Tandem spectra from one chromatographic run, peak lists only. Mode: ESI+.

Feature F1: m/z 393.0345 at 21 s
110.975:58, 138.970:85, 156.981:999, 157.985:58, 174.992:981, 193.002:862, 211.011:123, 257.000:67, 275.009:370, 293.016:182

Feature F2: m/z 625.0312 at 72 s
477.989:50, 540.006:127, 558.017:38, 622.029:999, 623.033:192

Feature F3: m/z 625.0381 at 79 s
477.989:47, 540.006:116, 558.016:40, 622.029:999, 623.032:180

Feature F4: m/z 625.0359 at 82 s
393.972:30, 477.990:49, 540.006:131, 558.018:40, 622.029:999, 623.032:191

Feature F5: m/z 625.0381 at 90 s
477.990:45, 540.005:117, 558.017:44, 622.029:999, 623.031:180

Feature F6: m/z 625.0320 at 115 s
477.989:44, 540.005:125, 558.017:39, 622.029:999, 623.032:190

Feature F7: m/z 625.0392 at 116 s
393.971:32, 475.994:31, 477.989:42, 540.006:123, 558.018:39, 622.029:999, 623.031:185

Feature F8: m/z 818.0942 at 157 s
197.068:999, 198.072:120, 622.037:40, 644.015:156, 645.003:55

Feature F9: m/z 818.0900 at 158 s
195.099:49, 197.069:999, 198.071:106, 644.017:107

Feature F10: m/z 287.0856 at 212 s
124.052:126, 131.002:41, 132.069:34, 136.022:70, 163.032:999, 164.039:314, 165.048:685, 166.047:76, 253.077:34, 287.087:173

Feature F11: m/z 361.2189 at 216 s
297.085:36, 359.199:82, 361.219:999

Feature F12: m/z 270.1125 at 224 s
91.057:102, 135.046:142, 137.060:347, 163.036:125, 164.071:999, 206.098:219, 207.082:154, 224.105:121, 252.101:803, 270.111:145

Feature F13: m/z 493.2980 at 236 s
385.035:38, 491.280:108, 493.298:999

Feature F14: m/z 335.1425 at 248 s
116.003:47, 156.044:107, 163.032:54, 164.040:760, 165.048:999, 166.048:101, 174.055:195, 317.129:142, 318.139:66, 335.142:415

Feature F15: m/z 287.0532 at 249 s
123.082:54, 153.020:124, 241.037:67, 259.050:74, 287.054:999

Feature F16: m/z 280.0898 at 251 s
117.058:999, 118.061:156, 136.021:107, 149.060:45, 163.031:812, 164.041:158, 165.090:45, 178.957:41, 213.111:42, 280.089:335

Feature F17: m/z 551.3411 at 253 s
549.330:100, 551.340:999

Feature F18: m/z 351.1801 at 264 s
136.021:78, 163.032:999, 164.038:80, 165.047:94, 189.046:82, 233.107:221, 276.060:181, 277.066:95, 290.076:99, 292.090:400

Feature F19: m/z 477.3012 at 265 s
251.132:54, 271.078:69, 293.169:51, 475.282:222, 477.303:999

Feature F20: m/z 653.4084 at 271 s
507.869:43, 605.806:34, 653.407:999

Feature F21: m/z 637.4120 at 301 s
469.129:29, 635.391:33, 637.413:999

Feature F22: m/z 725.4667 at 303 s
725.269:31, 725.369:31, 725.466:999

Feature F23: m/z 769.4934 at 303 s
123.041:46, 769.492:999

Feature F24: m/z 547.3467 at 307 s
123.043:71, 329.165:43, 389.164:40, 547.347:999

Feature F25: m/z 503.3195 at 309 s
164.041:104, 227.066:47, 461.272:82, 503.321:999

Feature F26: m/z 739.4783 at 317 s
177.087:38, 739.480:999

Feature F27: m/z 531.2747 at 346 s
119.086:999, 120.088:109, 133.065:149, 135.079:44, 263.129:83

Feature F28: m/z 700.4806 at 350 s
109.101:31, 119.085:55, 238.253:117, 250.252:52, 268.263:999, 269.267:181, 286.272:169, 437.193:485, 438.200:133

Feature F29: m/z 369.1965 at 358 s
123.084:54, 145.021:41, 163.032:324, 164.038:114, 191.144:96, 209.082:70, 257.072:81, 313.137:459, 314.139:91, 369.201:999

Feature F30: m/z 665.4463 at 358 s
437.187:129, 665.446:999

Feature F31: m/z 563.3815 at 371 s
139.010:48, 161.118:65, 197.081:56, 563.375:999

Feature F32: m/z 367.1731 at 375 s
143.080:38, 145.064:86, 165.049:999, 166.052:87, 167.045:43, 173.097:164, 201.126:235, 202.131:72, 237.113:73, 365.159:41

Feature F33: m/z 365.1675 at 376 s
123.080:42, 132.069:47, 145.065:107, 145.102:47, 165.048:999, 166.050:66, 167.046:64, 173.096:158, 201.128:321, 237.106:59

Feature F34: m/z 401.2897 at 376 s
123.044:26, 165.048:67, 167.043:20, 181.088:28, 264.268:220, 265.275:43, 282.281:26, 401.288:999

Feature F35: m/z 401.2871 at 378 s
135.005:24, 157.011:22, 165.048:32, 181.085:41, 219.172:22, 264.269:103, 276.950:22, 401.288:999

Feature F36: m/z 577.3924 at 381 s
237.108:37, 249.107:38, 577.394:999

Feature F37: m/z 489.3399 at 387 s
263.128:46, 489.340:999

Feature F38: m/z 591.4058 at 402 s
101.060:38, 147.101:29, 591.410:999

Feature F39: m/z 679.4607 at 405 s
89.062:48, 133.084:112, 191.128:33, 193.085:31, 371.158:46, 679.464:999

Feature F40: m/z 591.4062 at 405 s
89.061:24, 147.102:16, 193.083:16, 195.097:16, 293.139:21, 591.409:999

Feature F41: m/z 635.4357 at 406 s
175.033:54, 177.114:28, 181.084:60, 251.126:36, 309.162:31, 371.165:23, 633.386:25, 635.435:999

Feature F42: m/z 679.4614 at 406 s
89.061:53, 147.102:47, 271.114:59, 371.160:49, 677.416:47, 679.461:999

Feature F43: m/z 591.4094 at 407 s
105.070:32, 123.042:37, 133.085:22, 209.080:22, 311.147:32, 371.160:28, 475.294:22, 589.319:46, 589.810:24, 591.407:999

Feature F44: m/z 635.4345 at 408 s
103.076:52, 123.042:88, 137.057:90, 209.077:46, 237.109:48, 335.182:51, 632.058:45, 632.392:61, 633.333:68, 635.433:999

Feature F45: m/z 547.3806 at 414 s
133.088:33, 197.080:55, 209.081:26, 267.124:25, 543.997:31, 545.853:25, 547.381:999

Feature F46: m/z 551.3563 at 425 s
123.040:26, 137.057:15, 181.082:17, 199.095:17, 249.108:24, 251.125:16, 425.214:20, 548.844:18, 549.339:20, 551.357:999

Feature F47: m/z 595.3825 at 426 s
89.063:26, 101.060:30, 123.042:23, 209.080:23, 243.115:25, 293.138:20, 309.171:27, 509.278:21, 592.713:33, 595.383:999

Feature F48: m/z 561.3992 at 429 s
175.113:41, 215.091:35, 251.085:41, 267.116:59, 385.180:112, 513.269:136, 514.266:46, 541.259:47, 559.383:49, 561.396:999

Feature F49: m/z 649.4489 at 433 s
123.040:25, 133.086:33, 181.090:24, 255.122:21, 646.395:26, 646.751:23, 649.452:999

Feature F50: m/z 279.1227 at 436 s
106.062:35, 132.068:31, 133.075:32, 163.034:175, 164.040:999, 165.048:264, 166.046:64, 215.144:151

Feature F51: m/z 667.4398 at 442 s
80.942:55, 103.075:50, 181.081:96, 197.079:58, 237.108:77, 351.155:55, 664.459:168, 665.417:50, 667.441:999

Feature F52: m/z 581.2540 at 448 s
123.042:55, 179.105:35, 209.079:46, 237.110:66, 295.153:49, 578.308:64, 579.316:44, 579.383:283, 581.253:999

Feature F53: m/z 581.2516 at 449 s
123.079:42, 195.100:48, 197.074:89, 209.073:45, 279.156:44, 281.137:42, 293.133:44, 578.398:39, 579.359:154, 581.249:999

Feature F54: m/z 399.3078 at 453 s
175.022:69, 209.076:140, 237.114:33, 267.120:36, 340.356:38, 343.222:42, 399.308:999

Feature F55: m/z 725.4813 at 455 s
123.043:38, 123.084:35, 655.389:34, 722.507:41, 723.527:44, 725.479:999

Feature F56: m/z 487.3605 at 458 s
121.066:34, 123.043:31, 139.073:46, 149.135:33, 165.049:37, 237.107:34, 267.088:35, 485.109:156, 485.337:32, 487.360:999

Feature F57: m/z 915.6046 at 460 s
211.092:49, 915.606:999

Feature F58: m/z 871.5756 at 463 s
283.118:46, 295.149:50, 871.575:999

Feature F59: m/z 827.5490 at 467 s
123.043:60, 197.078:69, 207.102:62, 223.094:51, 237.110:47, 369.189:60, 827.546:999

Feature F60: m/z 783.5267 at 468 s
123.046:51, 133.085:38, 195.097:39, 197.075:41, 251.125:42, 397.201:38, 783.522:999

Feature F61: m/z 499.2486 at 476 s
123.039:629, 137.061:468, 165.049:635, 177.091:508, 181.083:872, 193.080:624, 237.107:999, 295.152:797, 309.161:531, 325.131:560

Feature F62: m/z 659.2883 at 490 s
123.042:36, 181.087:46, 237.110:38, 656.314:32, 657.363:32, 659.287:999

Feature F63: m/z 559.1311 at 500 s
123.041:130, 137.054:44, 179.067:72, 181.082:49, 193.085:97, 209.080:51, 237.108:97, 295.152:95, 301.208:54, 559.130:999

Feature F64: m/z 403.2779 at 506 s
123.043:38, 163.035:90, 164.040:519, 165.048:960, 166.052:75, 360.321:46, 403.277:999

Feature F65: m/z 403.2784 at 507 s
123.042:61, 164.040:527, 165.047:908, 166.048:87, 179.064:46, 184.888:57, 360.324:52, 403.277:999

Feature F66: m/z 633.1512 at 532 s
123.041:70, 181.082:47, 197.077:53, 209.077:41, 223.063:48, 237.111:74, 255.126:36, 311.142:65, 329.158:50, 633.147:999

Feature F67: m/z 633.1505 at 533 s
123.041:57, 137.057:37, 195.099:43, 239.123:29, 255.122:32, 329.163:29, 355.071:32, 356.071:36, 383.197:32, 633.149:999

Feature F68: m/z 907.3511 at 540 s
181.085:18, 191.066:10, 195.095:9, 269.134:10, 307.152:9, 330.169:11, 371.168:11, 515.190:11, 907.351:999

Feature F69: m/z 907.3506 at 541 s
181.086:6, 195.103:7, 223.096:7, 287.091:6, 341.160:6, 370.188:6, 887.365:6, 907.349:999

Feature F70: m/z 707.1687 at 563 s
137.057:38, 197.080:22, 209.078:21, 295.154:22, 301.059:39, 339.139:22, 355.069:22, 356.070:33, 357.070:40, 707.167:999

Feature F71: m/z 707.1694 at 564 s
123.042:37, 181.086:36, 195.098:26, 197.078:26, 269.136:32, 329.157:30, 356.071:39, 357.070:45, 705.378:25, 707.169:999

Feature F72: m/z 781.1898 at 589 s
123.041:65, 223.092:24, 237.111:28, 299.062:28, 351.178:31, 355.070:27, 356.069:27, 357.068:53, 385.190:27, 781.188:999

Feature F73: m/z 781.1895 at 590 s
123.041:30, 137.055:33, 237.110:31, 295.150:27, 299.063:27, 355.072:73, 357.069:71, 359.023:35, 361.026:32, 781.187:999

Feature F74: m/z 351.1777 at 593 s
123.042:318, 179.065:209, 181.085:167, 193.084:233, 235.094:758, 236.096:171, 237.109:279, 293.135:999, 349.196:357, 351.175:572

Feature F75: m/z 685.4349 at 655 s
123.042:43, 137.057:32, 158.963:27, 181.084:35, 195.100:26, 197.079:24, 237.107:26, 323.150:27, 325.157:21, 685.437:999

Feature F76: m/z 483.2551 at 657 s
123.042:656, 177.090:328, 181.084:392, 195.099:451, 209.078:386, 223.096:325, 237.110:999, 295.151:707, 481.240:353, 483.256:295

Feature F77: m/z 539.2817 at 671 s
123.041:137, 181.084:141, 195.098:138, 237.108:158, 281.294:129, 282.279:999, 283.280:258, 295.150:127, 299.304:221, 539.288:128

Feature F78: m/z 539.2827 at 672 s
123.041:113, 193.083:82, 195.099:78, 237.109:157, 251.127:93, 281.294:154, 282.278:999, 283.283:176, 295.151:108, 299.305:174

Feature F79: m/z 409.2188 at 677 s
123.039:289, 179.067:504, 195.099:495, 209.077:368, 223.093:507, 237.110:999, 277.137:305, 295.149:292, 351.177:452, 409.220:501

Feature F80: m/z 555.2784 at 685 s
123.043:742, 137.058:541, 158.963:482, 181.083:728, 193.082:545, 195.099:513, 209.078:476, 237.110:999, 251.126:547, 553.292:524

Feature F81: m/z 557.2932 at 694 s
123.043:999, 137.058:440, 181.082:687, 195.100:572, 197.078:382, 216.923:337, 223.094:354, 237.109:978, 251.124:375, 295.150:439

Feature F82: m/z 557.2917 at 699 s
123.042:930, 158.965:561, 181.082:708, 195.101:561, 197.078:591, 209.079:842, 237.107:999, 295.150:631, 555.274:548, 557.293:645

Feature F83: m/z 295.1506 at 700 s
90.977:266, 123.042:154, 158.966:119, 179.068:999, 195.098:307, 235.096:283, 237.109:781, 238.110:67, 293.138:65, 295.151:202

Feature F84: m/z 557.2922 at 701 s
123.043:739, 137.057:401, 177.088:384, 181.083:572, 195.098:587, 197.077:454, 237.108:999, 251.121:357, 295.152:401, 311.145:384

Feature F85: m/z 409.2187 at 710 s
123.042:353, 179.068:773, 179.105:276, 181.084:290, 195.096:209, 223.096:257, 237.109:999, 351.178:489, 407.200:262, 409.219:440

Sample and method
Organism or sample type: Diceros bicornis
MS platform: maXis
Preparation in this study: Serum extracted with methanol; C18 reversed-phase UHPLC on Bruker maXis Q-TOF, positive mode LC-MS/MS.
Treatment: digested
Material: serum
Extract: methanol
Data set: SD Zoo - Rhino serum - 2020
Keywords: Rhino, serum metabolome
Repository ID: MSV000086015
